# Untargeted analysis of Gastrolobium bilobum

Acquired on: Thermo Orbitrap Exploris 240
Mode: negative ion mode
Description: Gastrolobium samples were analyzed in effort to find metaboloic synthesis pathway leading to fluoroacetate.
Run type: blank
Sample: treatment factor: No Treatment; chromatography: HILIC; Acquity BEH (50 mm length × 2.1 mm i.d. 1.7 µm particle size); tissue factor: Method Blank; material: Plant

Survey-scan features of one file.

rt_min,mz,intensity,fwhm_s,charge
0.15,257.920,3.4e4,1,-
0.15,218.986,2.8e4,1,-
0.15,572.432,1.5e5,1,1
0.15,58.606,6.9e4,1,-
0.15,147.947,6.9e4,1,-
0.15,209.834,6.3e4,1,-
0.15,65.265,4.5e4,1,-
0.15,202.929,4.4e4,2,-
0.15,348.859,3.9e4,2,-
0.15,229.874,3.2e4,2,-
0.15,185.007,3.2e4,1,-
0.15,316.948,3.1e4,1,-
0.15,175.925,3.0e4,1,-
0.15,335.891,2.8e5,1,-
0.15,218.963,1.2e5,1,-
0.15,331.932,9.2e4,1,-
0.15,619.372,6.6e4,1,1
0.15,681.296,6.3e4,1,-
0.15,187.098,5.9e4,2,-
0.15,85.946,4.9e4,1,-
0.15,225.897,4.1e4,2,-
0.15,173.082,4.0e4,2,-
0.15,558.416,3.8e4,1,-
0.15,559.437,3.7e4,1,-
0.15,307.896,3.6e4,1,-
0.15,563.431,3.4e4,1,-
0.15,351.868,3.1e4,1,-
0.15,252.916,2.9e4,2,-
0.15,145.950,2.8e4,3,-
0.15,535.278,2.8e4,1,-
0.15,553.289,2.0e5,1,1
0.15,339.233,1.6e5,1,-
0.15,291.160,1.3e5,0,-
0.15,223.909,1.3e5,2,-
0.15,601.361,1.2e5,1,-
0.15,172.958,1.2e5,1,-
0.15,367.906,7.2e4,1,-
0.15,507.369,3.6e4,1,-
0.15,377.253,3.1e4,1,-
0.15,444.973,2.9e4,1,-
0.16,489.396,2.9e5,1,1
0.16,273.891,2.3e5,1,-
0.16,171.947,2.2e5,2,-
0.16,545.299,2.1e5,1,1
0.16,220.147,1.7e5,1,-
0.16,602.368,1.6e5,1,-
0.16,599.381,1.5e5,1,1
0.16,177.903,1.3e5,2,-
0.16,479.375,8.1e4,1,-
0.16,535.401,5.2e4,1,-
0.16,276.161,4.9e4,1,-
0.16,439.288,3.8e4,1,-
0.16,84.991,3.8e4,1,-
0.16,577.448,2.8e4,1,-
0.16,159.066,2.7e4,2,-
0.16,197.909,2.7e4,1,-
0.16,467.252,1.3e5,1,1
0.16,195.906,1.1e5,2,-
0.16,417.272,9.5e4,1,-
0.16,306.110,8.3e4,1,-
0.16,525.294,7.2e4,1,-
0.16,509.299,7.0e4,1,-
0.16,523.279,6.9e4,1,-
0.16,547.315,6.6e4,1,-
0.16,363.200,5.9e4,1,-
0.16,561.294,5.2e4,2,-
0.16,385.182,5.1e4,1,-
0.16,353.215,4.6e4,1,-
0.16,524.279,4.4e4,1,-
0.16,503.375,4.3e4,1,-
0.16,147.927,4.2e4,4,-
0.16,192.911,3.8e4,1,-
0.16,196.902,3.8e4,2,-
0.16,521.356,3.5e4,1,-
0.16,495.369,2.2e5,1,1
0.16,148.054,1.2e5,1,-
0.16,540.272,1.1e5,1,-
0.16,63.044,9.2e4,1,-
0.16,263.165,8.6e4,2,-
0.16,148.050,8.1e4,1,-
0.16,391.181,7.7e4,1,-
0.16,117.929,7.5e4,2,-
0.16,635.367,6.7e4,1,-
0.16,368.194,6.5e4,1,-
0.16,630.388,6.3e4,2,-
0.16,157.931,5.7e4,3,-
0.16,189.040,5.3e4,2,-
0.16,437.241,4.5e4,1,-
0.16,185.947,4.5e4,4,-
0.16,114.934,4.2e4,1,-
0.16,315.938,4.2e4,1,-
0.16,465.341,3.8e4,1,-
0.16,564.344,2.8e5,1,1
0.16,412.192,2.1e5,1,1
0.16,556.458,2.0e5,1,1
0.16,189.932,1.7e5,3,-
0.16,384.165,1.4e5,1,-
0.16,265.148,1.3e5,1,-
0.16,399.323,1.1e5,1,-
0.16,411.225,1.1e5,1,-
0.16,572.454,9.7e4,1,-
0.16,479.355,9.6e4,1,-
0.16,338.161,9.0e4,1,-
0.16,269.131,8.3e4,1,-
0.16,157.123,8.2e4,1,-
0.16,270.207,6.9e4,1,-
0.16,88.004,6.7e4,2,-
0.16,339.186,6.5e4,1,-
0.16,345.174,6.1e4,1,-
0.16,237.092,5.5e4,1,-
0.16,255.129,5.4e4,2,-
0.16,480.378,3.5e4,1,-
0.16,128.929,3.2e4,3,-
0.16,491.375,3.0e4,1,-
0.16,63.155,2.9e4,1,-
0.16,64.821,2.9e4,1,-
0.16,131.035,2.9e4,2,-
0.17,101.934,2.9e5,3,-
0.17,297.153,2.5e5,1,1
0.17,395.244,2.0e5,1,1
0.17,353.201,1.7e5,1,-
0.17,379.195,1.7e5,1,-
0.17,596.334,1.5e5,1,-
0.17,530.086,1.5e5,1,1
0.17,425.306,1.4e5,1,-
0.17,528.088,1.4e5,1,-
0.17,211.134,1.4e5,1,-
0.17,60.780,1.4e5,1,-
0.17,278.153,1.4e5,1,-
0.17,115.921,1.4e5,3,-
0.17,142.929,1.3e5,3,-
0.17,78.919,1.3e5,1,-
0.17,98.939,1.2e5,3,-
0.17,432.333,1.1e5,1,-
0.17,303.160,1.1e5,1,-
0.17,305.216,9.2e4,1,-
0.17,475.264,9.2e4,1,-
0.17,87.009,8.6e4,3,-
0.17,543.301,8.2e4,1,-
0.17,102.932,7.9e4,3,-
0.17,177.096,7.8e4,2,-
0.17,290.197,6.9e4,2,-
0.17,372.304,6.6e4,1,-
0.17,511.328,5.8e4,1,-
0.17,60.558,5.8e4,1,-
0.17,234.150,5.2e4,1,-
0.17,449.258,4.9e4,1,-
0.17,187.061,4.8e4,1,-
0.17,417.208,4.7e4,1,-
0.17,207.931,4.0e4,1,-
0.17,251.096,3.9e4,1,-
0.17,72.993,3.7e4,1,-
0.17,114.990,3.2e4,3,-
0.17,164.035,3.1e4,1,-
0.17,80.975,2.7e5,1,-
0.17,173.046,2.4e5,2,1
0.17,317.213,2.3e5,1,-
0.17,410.291,2.1e5,1,-
0.17,534.989,2.1e5,1,-
0.17,371.259,2.1e5,1,1
0.17,483.247,1.8e5,1,-
0.17,393.197,1.7e5,1,-
0.17,445.329,1.7e5,1,-
0.17,277.184,1.6e5,1,-
0.17,503.066,1.5e5,1,-
0.17,291.200,1.3e5,1,-
0.17,683.262,1.3e5,1,-
0.17,80.917,1.2e5,1,-
0.17,82.972,1.2e5,1,-
0.17,216.088,1.2e5,1,-
0.17,339.200,1.1e5,1,-
0.17,501.069,1.1e5,1,-
0.17,171.066,1.1e5,2,-
0.17,437.257,9.6e4,1,-
0.17,419.203,9.4e4,1,-
0.17,219.950,9.3e4,1,-
0.17,369.301,9.1e4,1,-
0.17,165.019,8.5e4,2,-
0.17,357.186,8.2e4,1,-
0.17,281.950,8.0e4,2,-
0.17,461.324,7.6e4,1,-
0.17,227.057,7.1e4,2,-
0.17,145.931,6.6e4,1,-
0.17,62.985,6.4e4,1,-
0.17,191.020,5.9e4,4,-
0.17,103.004,4.8e4,1,-
0.17,251.129,4.7e4,1,-
0.17,319.231,3.8e4,1,-
0.17,191.056,3.5e4,1,-
0.17,209.118,3.3e4,2,-
0.17,297.244,3.2e4,1,-
0.17,355.176,2.0e5,1,-
0.17,564.006,1.9e5,1,1
0.17,68.996,1.8e5,3,-
0.17,537.293,1.5e5,1,1
0.17,272.187,1.4e5,1,-
0.17,386.283,1.3e5,1,-
0.17,239.903,1.3e5,3,-
0.17,63.993,1.2e5,2,-
0.17,685.260,1.2e5,1,1
0.17,396.312,1.1e5,1,-
0.17,457.264,1.1e5,1,-
0.17,434.305,1.0e5,1,-
0.17,241.144,1.0e5,3,-
0.17,253.072,9.7e4,1,-
0.17,337.214,9.0e4,1,-
0.17,606.340,8.7e4,1,-
0.17,57.976,8.7e4,2,-
0.17,400.263,8.4e4,1,-
0.17,364.286,8.3e4,1,-
0.17,521.385,7.9e4,1,-
0.17,327.163,7.4e4,1,-
0.17,393.276,7.0e4,1,-
0.17,267.124,6.4e4,2,-
0.17,145.942,6.4e4,3,-
0.17,355.158,6.1e4,1,-
0.17,359.155,5.9e4,1,-
0.17,458.270,5.9e4,1,-
0.17,471.345,5.3e4,1,-
0.17,540.983,5.3e4,1,-
0.17,187.134,5.0e4,1,-
0.17,466.365,4.9e4,1,-
0.17,228.161,4.9e4,2,-
0.17,129.019,4.2e4,2,-
0.17,341.179,4.1e4,1,-
0.17,96.020,3.3e4,1,-
0.17,285.909,2.8e5,3,-
0.17,315.139,2.2e5,1,-
0.17,413.302,1.7e5,2,1
0.17,211.098,1.6e5,1,-
0.17,441.298,1.3e5,1,-
0.17,446.222,1.3e5,1,-
0.17,415.282,1.3e5,1,-
0.17,562.008,1.0e5,1,-
0.17,457.293,9.8e4,1,-
0.17,275.165,9.4e4,1,-
0.17,68.002,9.3e4,3,-
0.17,257.913,6.8e4,2,-
0.17,236.953,6.6e4,2,-
0.17,444.334,6.0e4,1,-
0.17,199.007,5.9e4,2,-
0.17,366.302,5.8e4,1,-
0.17,333.207,5.5e4,1,-
0.17,135.012,3.6e4,1,-
0.17,79.018,3.3e4,3,-
0.17,203.074,2.9e4,4,-
0.18,427.281,2.9e5,1,1
0.18,299.259,1.4e5,1,-
0.18,439.307,1.2e5,1,-
0.18,387.252,1.2e5,1,-
0.18,507.265,1.1e5,1,-
0.18,152.035,1.1e5,1,-
0.18,376.262,1.1e5,1,-
0.18,405.253,9.9e4,1,-
0.18,213.880,9.8e4,1,-
0.18,371.154,9.1e4,1,-
0.18,369.276,7.6e4,1,-
0.18,262.976,5.5e4,4,-
0.18,225.113,5.1e4,2,-
0.18,299.150,3.4e4,2,-
0.18,185.007,3.0e4,1,-
0.18,395.176,2.5e5,1,1
0.18,353.161,2.0e5,1,-
0.18,432.271,1.9e5,1,-
0.18,458.288,1.7e5,1,-
0.18,281.140,1.5e5,1,-
0.18,375.206,1.4e5,1,1
0.18,249.150,1.2e5,1,-
0.18,404.276,1.1e5,1,-
0.18,188.942,9.7e4,3,-
0.18,387.287,9.1e4,1,-
0.18,411.286,8.5e4,1,-
0.18,158.975,5.7e4,3,-
0.18,454.294,5.7e4,1,-
0.18,413.205,5.6e4,1,-
0.18,341.160,4.6e4,1,-
0.18,413.266,3.7e4,1,-
0.18,473.283,2.4e5,1,-
0.18,385.235,2.2e5,1,-
0.18,403.281,1.9e5,1,-
0.18,404.240,1.8e5,1,-
0.18,474.283,1.8e5,1,-
0.18,421.142,1.3e5,1,-
0.18,169.834,1.2e5,2,-
0.18,220.098,1.1e5,1,-
0.18,464.323,8.0e4,1,-
0.18,295.155,7.7e4,1,-
0.18,171.831,6.8e4,2,-
0.18,210.077,6.6e4,1,-
0.18,380.281,6.5e4,1,-
0.18,221.082,6.3e4,2,-
0.18,325.129,5.8e4,1,-
0.18,400.271,5.4e4,1,-
0.18,426.287,5.3e4,1,-
0.18,258.171,5.1e4,1,-
0.18,399.250,4.4e4,1,-
0.18,209.082,4.1e4,1,-
0.18,143.952,3.9e4,5,-
0.18,423.138,3.5e4,1,-
0.18,495.348,3.4e4,1,-
0.18,438.281,2.8e4,1,-
0.18,394.220,1.6e5,1,-
0.18,233.936,1.6e5,3,-
0.18,377.230,1.5e5,1,-
0.18,417.261,1.1e5,1,-
0.18,518.259,9.9e4,1,-
0.18,481.313,9.0e4,1,1
0.18,405.205,8.1e4,1,-
0.18,444.297,6.9e4,2,-
0.18,267.953,6.7e4,2,-
0.18,475.304,6.3e4,1,-
0.18,197.020,6.2e4,1,-
0.18,442.282,6.0e4,1,-
0.18,121.030,5.5e4,2,-
0.18,327.145,4.7e4,1,-
0.18,182.046,4.6e4,1,-
0.18,417.225,4.4e4,1,-
0.18,225.150,4.3e4,1,-
0.18,226.181,4.0e4,1,-
0.18,271.228,3.3e4,1,-
0.18,411.203,3.1e4,1,-
0.18,363.973,2.7e4,1,-
0.18,449.280,2.5e5,1,1
0.18,403.208,2.0e5,1,-
0.18,434.215,1.6e5,1,-
0.18,309.171,1.5e5,1,-
0.18,401.230,1.3e5,1,-
0.18,321.139,1.0e5,1,-
0.18,169.051,9.1e4,1,-
0.18,401.266,8.7e4,1,-
0.18,391.201,8.6e4,1,-
0.18,307.080,8.2e4,1,-
0.18,384.276,6.3e4,1,-
0.18,605.357,6.0e4,1,-
0.18,492.096,4.9e4,1,-
0.18,355.224,4.8e4,1,-
0.18,446.251,4.7e4,2,-
0.18,115.004,3.6e4,3,-
0.18,189.940,3.5e4,2,-
0.19,432.333,2.2e5,1,-
0.19,200.104,2.1e5,1,-
0.19,499.172,1.8e5,1,-
0.19,420.289,1.8e5,2,1
0.19,310.154,1.6e5,1,-
0.19,406.309,1.3e5,1,-
0.19,492.293,1.1e5,1,1
0.19,422.304,9.1e4,1,-
0.19,416.204,6.9e4,1,-
0.19,285.117,6.4e4,1,-
0.19,255.160,4.6e4,1,-
0.19,335.155,4.5e4,1,-
0.19,513.265,4.0e4,1,-
0.19,465.274,3.5e4,2,-
0.19,446.312,2.6e5,2,-
0.19,436.284,1.1e5,2,-
0.19,245.067,7.2e4,1,-
0.19,253.145,5.9e4,3,-
0.19,316.188,5.8e4,1,-
0.19,203.104,5.7e4,1,-
0.19,641.511,5.5e4,1,-
0.19,336.859,5.0e4,1,-
0.19,285.134,4.9e4,3,-
0.19,256.083,3.9e4,1,-
0.19,409.191,3.6e4,1,-
0.19,99.020,2.8e5,1,-
0.19,515.370,1.5e5,1,-
0.19,532.361,1.4e5,1,-
0.19,356.172,1.3e5,1,-
0.19,167.837,1.0e5,2,-
0.19,407.169,7.1e4,1,-
0.19,287.086,6.9e4,1,-
0.19,209.070,6.2e4,1,-
0.19,349.202,5.0e4,1,-
0.19,394.195,4.6e4,1,-
0.19,227.061,4.4e4,2,-
0.19,236.089,4.4e4,1,-
0.19,161.914,3.0e4,5,-
0.19,466.172,1.6e5,1,1
0.19,407.253,1.1e5,1,-
0.19,483.162,1.1e5,1,-
0.19,231.051,6.7e4,1,-
0.19,423.226,5.2e4,1,-
0.19,328.213,4.6e4,1,-
0.19,217.119,3.9e4,5,-
0.19,257.103,3.0e4,2,-
0.20,303.156,1.3e5,1,-
0.20,439.191,1.3e5,1,-
0.20,302.198,1.3e5,1,-
0.20,321.211,7.4e4,1,-
0.20,195.066,7.2e4,1,-
0.20,345.203,7.2e4,1,-
0.20,395.244,6.2e4,1,-
0.20,477.282,5.8e4,1,-
0.20,227.054,5.6e4,2,-
0.20,479.297,4.7e4,2,-
0.20,335.183,4.4e4,1,-
0.20,500.092,2.7e5,1,1
0.20,227.129,1.5e5,2,-
0.20,319.187,1.3e5,1,-
0.20,320.146,1.1e5,1,-
